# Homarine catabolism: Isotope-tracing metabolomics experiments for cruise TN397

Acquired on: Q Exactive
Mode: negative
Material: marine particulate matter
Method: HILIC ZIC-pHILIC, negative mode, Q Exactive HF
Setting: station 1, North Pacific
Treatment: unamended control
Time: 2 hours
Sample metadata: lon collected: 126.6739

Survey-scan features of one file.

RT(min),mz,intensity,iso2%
9.31,61.0271,6.5e4,-
9.33,330.9194,1.4e5,-
9.33,210.0784,6.8e4,-
9.34,61.0175,3.5e5,-
9.34,130.9564,2.6e5,-
9.34,122.0350,2.4e5,-
9.34,101.0233,1.0e5,-
9.34,214.0809,5.0e4,-
9.36,258.9213,4.8e4,-
9.37,99.0188,1.1e5,-
9.37,183.9511,3.9e4,-
9.39,94.0035,5.0e4,-
9.39,156.0560,4.1e4,-
9.40,247.0608,6.4e4,-
9.44,99.0189,1.1e5,-
9.44,173.0462,8.0e4,-
9.44,183.0671,4.8e4,-
9.44,94.9560,4.7e4,-
9.44,142.0402,3.9e4,-
9.45,188.0929,5.3e4,-
9.47,94.9240,3.7e5,-
9.51,61.0016,1.5e5,-
9.51,196.0647,1.5e5,-
9.51,115.0291,4.4e4,-
9.53,94.9240,3.9e5,-
9.53,129.8920,1.2e5,-
9.53,132.8993,4.1e4,-
9.54,61.0046,4.8e4,-
9.57,96.9210,7.2e4,-
9.57,480.9097,4.2e4,-
9.57,128.9983,3.8e4,-
9.62,122.0350,2.5e5,-
9.62,248.0534,2.1e5,-
9.62,123.0554,1.6e5,-
9.62,164.0460,7.5e4,-
9.62,201.0778,4.4e4,-
9.62,195.0439,4.2e4,-
9.62,108.0387,4.0e4,-
9.64,101.0597,9.9e4,-
9.64,185.9491,5.1e4,-
9.64,171.1385,3.9e4,-
9.65,76.9869,1.1e5,-
9.65,210.0784,5.3e4,-
9.67,200.0939,5.7e4,-
9.67,213.0888,4.9e4,-
9.67,183.0671,4.5e4,-
9.67,214.0809,4.4e4,-
9.67,139.0505,3.9e4,-
9.70,124.0506,1.6e5,-
9.70,155.0012,1.3e5,-
9.71,134.8643,4.3e4,-
9.71,71.0127,3.9e4,-
9.76,73.0284,9.6e4,-
9.77,91.0291,3.5e5,-
9.79,257.9393,1.8e5,-
9.84,78.9178,3.5e5,-
9.84,61.0271,4.0e4,-
9.87,61.0011,1.8e5,-
9.90,94.9240,3.6e5,-
9.91,187.0972,7.0e4,-
9.93,122.0350,1.7e5,-
9.94,244.0828,1.6e5,-
9.96,109.0397,3.9e5,-
9.98,142.9720,2.5e5,-
10.01,186.0435,4.5e4,-
10.01,108.9009,4.2e4,-
10.02,99.0188,1.2e5,-
10.05,94.9240,3.6e5,-
10.07,74.9390,3.3e5,-
10.07,61.0167,3.0e5,-
10.07,289.0700,1.4e5,-
10.07,97.0188,4.4e4,-
10.08,110.9250,2.7e5,-
10.08,61.0175,2.1e5,-
10.08,76.9869,1.1e5,-
10.10,80.9157,3.1e5,-
10.10,96.9210,7.9e4,-
10.10,61.9982,4.1e4,-
10.10,105.0183,4.0e4,-
10.11,291.0668,4.4e4,-
10.13,202.0732,4.2e4,-
10.14,109.0397,3.7e5,-
10.16,94.9240,3.4e5,-
10.16,162.0779,4.2e4,-
10.22,132.0558,4.2e5,-
10.22,91.0291,3.3e5,-
10.24,99.0189,8.3e4,-
10.25,110.9250,3.1e5,-
10.28,61.0020,9.1e4,-
10.33,135.8939,4.3e4,-
10.34,166.0364,4.0e4,-
10.36,132.0558,4.2e5,-
10.39,91.0291,3.3e5,-
10.39,76.9869,1.2e5,-
10.39,195.0440,5.0e4,-
10.41,80.9157,1.7e5,-
10.42,327.4863,4.9e4,-
10.44,327.1204,4.6e4,-
10.46,154.0171,9.6e4,-
10.49,94.9240,3.4e5,-
10.54,110.9250,3.5e5,-
10.55,92.0243,3.6e5,-
10.55,99.0188,8.9e4,-
10.55,131.0009,4.5e4,-
10.55,190.0730,4.1e4,-
10.57,109.0397,3.1e5,-
10.60,110.9250,3.4e5,-
10.60,250.0490,6.8e4,-
10.60,518.9888,3.9e4,-
10.61,571.9920,4.3e4,-
10.63,167.0204,4.3e5,-
10.65,498.9916,5.7e4,-
10.66,245.0434,9.4e4,-
10.66,112.9846,7.2e4,-
10.66,182.0314,4.8e4,-
10.66,838.6727,4.3e4,-
10.66,413.9808,3.9e4,-
10.69,116.0244,8.5e4,-
10.71,94.9240,3.7e5,-
10.71,135.0289,1.2e5,-
10.71,489.4916,8.6e4,-
10.71,519.9872,3.8e4,-
10.72,383.4848,8.0e4,-
10.74,303.9800,2.7e5,-
10.74,358.9806,8.5e4,-
10.74,411.9836,8.3e4,-
10.74,487.4949,4.0e4,-
10.74,730.0039,3.9e4,-
10.75,92.0243,3.2e5,-
10.75,596.4969,7.7e4,-
10.75,110.9158,7.3e4,-
10.75,99.0188,6.6e4,-
10.75,408.9878,6.4e4,-
10.75,146.9662,4.3e4,-
10.75,621.0012,3.9e4,-
10.77,464.9868,1.8e5,-
10.77,328.4845,1.6e5,-
10.77,407.9894,1.4e5,-
10.77,353.9877,7.5e4,-
10.77,490.4901,7.4e4,-
10.77,598.4938,7.1e4,-
10.77,597.4950,6.5e4,-
10.77,434.4912,4.5e4,-
10.79,356.9834,1.9e5,-
10.79,409.9865,1.5e5,-
10.79,355.9848,1.4e5,-
10.79,515.9933,1.2e5,-
10.79,289.0702,4.6e4,-
10.79,517.3243,4.4e4,-
10.79,439.4839,3.8e4,-
10.80,123.9483,2.5e5,-
10.80,354.9862,1.8e5,-
10.80,246.9825,1.7e5,-
10.80,435.4898,5.8e4,-
10.80,840.0035,5.3e4,-
10.80,694.0028,4.8e4,-
10.82,301.9830,2.9e5,-
10.82,462.9901,2.2e5,-
10.82,106.9217,2.1e5,-
10.82,463.9883,1.4e5,-
10.82,199.9699,1.2e5,-
10.82,305.9771,1.1e5,-
10.82,517.9903,1.0e5,-
10.82,382.4864,8.6e4,-
10.82,622.9983,6.8e4,-
10.82,599.4925,5.8e4,-
10.82,384.4838,5.5e4,-
10.82,381.4878,5.3e4,-
10.82,438.4855,5.2e4,-
10.82,492.4872,4.4e4,-
10.82,783.0064,4.1e4,-
10.83,110.9250,3.7e5,-
10.83,329.4831,1.9e5,-
10.83,460.9930,1.6e5,-
10.83,299.9859,1.4e5,-
10.83,330.4817,1.4e5,-
10.83,331.4803,1.3e5,-
10.83,91.9656,1.3e5,-
10.83,127.9425,9.7e4,-
10.83,623.9966,9.4e4,62
10.83,357.9820,9.2e4,-
10.83,461.9913,8.2e4,-
10.83,466.9840,7.8e4,-
10.83,491.4890,6.9e4,-
10.83,410.9852,6.9e4,-
10.83,488.4934,6.0e4,-
10.83,516.9917,5.9e4,-
10.83,570.9935,5.8e4,-
10.83,621.9997,5.8e4,-
10.83,568.9964,5.8e4,-
10.83,437.4867,5.5e4,-
10.83,732.0011,5.4e4,-
10.83,458.9963,5.3e4,-
10.83,695.9999,5.2e4,-
10.83,569.9949,4.9e4,-
10.83,332.4790,4.6e4,-
10.83,352.9892,4.5e4,-
10.83,514.9948,4.0e4,-
10.83,302.9811,3.9e4,-
10.83,550.6634,3.8e4,-
